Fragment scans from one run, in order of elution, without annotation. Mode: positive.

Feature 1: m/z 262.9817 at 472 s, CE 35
52.897 19
52.979 17
62.982 18
81.983 20
102.003 16
104.992 100
142.075 17
205.182 22

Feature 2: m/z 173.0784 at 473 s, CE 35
42.434 33
42.787 28
43.504 25
44.217 44
46.289 33
50.726 29
59.488 26
59.656 26
79.200 33
86.096 83
95.706 37
128.491 33
134.178 28
173.078 100

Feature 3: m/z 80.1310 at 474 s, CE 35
42.042 9
44.046 29
48.074 4
60.074 21
61.092 6
62.088 100

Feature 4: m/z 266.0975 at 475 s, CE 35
59.060 3
73.028 3
83.908 2
88.076 3
89.079 4
102.091 4
104.992 5
121.065 5
125.020 100
147.002 7
149.096 13
150.099 5
151.102 3
160.801 2
184.094 71

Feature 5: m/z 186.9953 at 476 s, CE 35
44.947 1
46.938 1
81.069 2
104.992 100

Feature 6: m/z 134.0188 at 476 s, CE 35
58.065 100
62.981 21
70.065 15
88.075 59
134.018 75

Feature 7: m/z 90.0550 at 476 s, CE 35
44.049 100

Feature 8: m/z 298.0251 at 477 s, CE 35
134.018 100

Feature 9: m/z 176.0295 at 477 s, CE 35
52.977 29
85.028 33
98.858 30
117.054 50
176.029 100

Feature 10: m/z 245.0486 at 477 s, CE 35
80.947 27
104.992 7
134.018 100
223.141 2

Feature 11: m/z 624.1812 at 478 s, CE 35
108.928 94
261.802 91
268.778 100
336.826 94
341.394 90
347.934 88
482.522 98

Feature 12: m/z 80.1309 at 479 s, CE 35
42.042 10
44.046 27
48.074 4
55.078 4
55.997 4
58.997 3
60.074 25
61.092 7
62.088 100

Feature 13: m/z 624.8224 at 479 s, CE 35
114.971 81
134.018 100
139.977 67
167.093 65
176.110 74
238.302 70
310.383 70

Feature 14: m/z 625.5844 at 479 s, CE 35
86.075 58
134.019 100
136.048 56
176.040 100
241.870 62
260.923 63
326.818 60
352.013 55
421.236 62

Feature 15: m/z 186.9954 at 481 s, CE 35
47.957 3
104.992 100
134.953 4
150.054 3

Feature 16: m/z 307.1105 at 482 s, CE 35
62.981 3
76.980 1
86.993 10
134.019 57
136.048 5
143.006 2
145.024 1
154.058 3
154.989 1
158.030 8
173.204 1
176.040 100
268.722 1

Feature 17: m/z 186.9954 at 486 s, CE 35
42.686 2
45.664 2
45.679 2
47.392 2
50.726 3
51.356 3
58.049 2
74.859 2
82.571 2
87.616 3
93.451 3
104.992 100
176.592 3
178.283 2
178.291 6

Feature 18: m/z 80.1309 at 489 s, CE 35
42.042 9
44.046 33
48.075 4
50.952 4
52.981 4
54.977 4
55.054 3
58.070 6
60.074 29
61.092 7
62.088 100

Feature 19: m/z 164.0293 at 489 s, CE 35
46.979 1
60.081 3
62.981 100
78.927 1
105.043 1
120.003 18
164.029 7

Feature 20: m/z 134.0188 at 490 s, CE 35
42.686 70
47.863 65
49.257 63
50.179 67
59.603 70
71.878 74
73.660 68
75.336 81
78.124 65
78.786 63
81.189 66
86.096 100
114.146 76

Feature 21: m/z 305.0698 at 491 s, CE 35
57.070 1
62.981 21
89.059 1
120.003 28
126.055 2
164.029 100

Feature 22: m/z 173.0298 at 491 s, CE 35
44.049 14
52.001 9
62.003 9
68.049 11
86.060 16
86.096 28
115.068 9
124.966 9
173.029 100

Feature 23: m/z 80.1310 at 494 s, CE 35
42.042 9
44.046 36
58.070 6
60.074 32
61.081 5
61.092 10
62.088 100

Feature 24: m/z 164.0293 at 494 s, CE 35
62.981 100
120.003 17
164.029 7

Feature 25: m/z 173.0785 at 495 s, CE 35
42.909 32
69.049 33
86.096 78
173.078 100

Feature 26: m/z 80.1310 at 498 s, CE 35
41.061 4
42.042 6
44.046 36
45.997 4
60.074 21
62.088 100
69.061 4

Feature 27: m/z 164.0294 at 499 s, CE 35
43.018 5
57.033 3
62.981 100
82.065 3
88.868 3
120.003 20
164.029 5

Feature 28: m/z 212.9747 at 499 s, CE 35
45.033 5
46.987 2
55.071 3
62.981 100
70.065 13
89.059 3
118.929 3
150.133 3
168.887 2

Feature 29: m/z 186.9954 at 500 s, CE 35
67.054 10
81.041 9
104.992 100
116.845 9
117.896 8
131.043 10
143.999 10
155.991 8

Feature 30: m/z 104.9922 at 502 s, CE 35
44.049 42
45.033 42
58.065 65
60.080 100
64.016 27
95.049 48

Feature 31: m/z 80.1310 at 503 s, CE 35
42.042 10
44.046 26
48.074 5
60.074 33
61.092 10
62.088 100

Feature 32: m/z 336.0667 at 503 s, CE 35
57.070 62
59.060 100
62.981 55
89.059 82
104.008 48
120.003 34
132.987 30
133.086 39
160.982 31
185.874 28

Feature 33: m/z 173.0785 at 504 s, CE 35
53.055 21
56.049 31
86.096 52
100.879 21
149.141 21
173.078 100

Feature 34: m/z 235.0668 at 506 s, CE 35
58.065 4
86.096 100

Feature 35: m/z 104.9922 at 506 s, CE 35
44.049 30
45.033 28
58.065 49
60.080 100
64.015 51
95.049 32

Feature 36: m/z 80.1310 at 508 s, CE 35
42.042 8
44.046 36
48.075 6
51.064 5
60.074 28
61.092 5
62.088 100
69.075 5

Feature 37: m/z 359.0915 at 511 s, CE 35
173.029 5
191.040 100

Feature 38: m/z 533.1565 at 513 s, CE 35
149.096 1
173.030 2
191.040 100
253.104 1

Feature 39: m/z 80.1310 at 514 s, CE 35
42.042 11
44.013 5
44.046 39
60.074 27
61.092 5
62.088 100
69.893 6

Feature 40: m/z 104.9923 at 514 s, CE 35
44.049 63
45.033 79
46.989 28
52.078 32
58.065 75
60.081 100
64.015 41

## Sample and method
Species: Homo sapiens
Instrument: Thermo Orbitrap Fusion Lumos Tribrid
Sample: treatment: CD19 CAR T cell therapy; time: day 28 after CAR T infusion; method: HILIC positive; clinical group: leukemia, short-term responder to CD19 CAR T therapy; material: bone marrow serum; outcome: Short term responders
Title: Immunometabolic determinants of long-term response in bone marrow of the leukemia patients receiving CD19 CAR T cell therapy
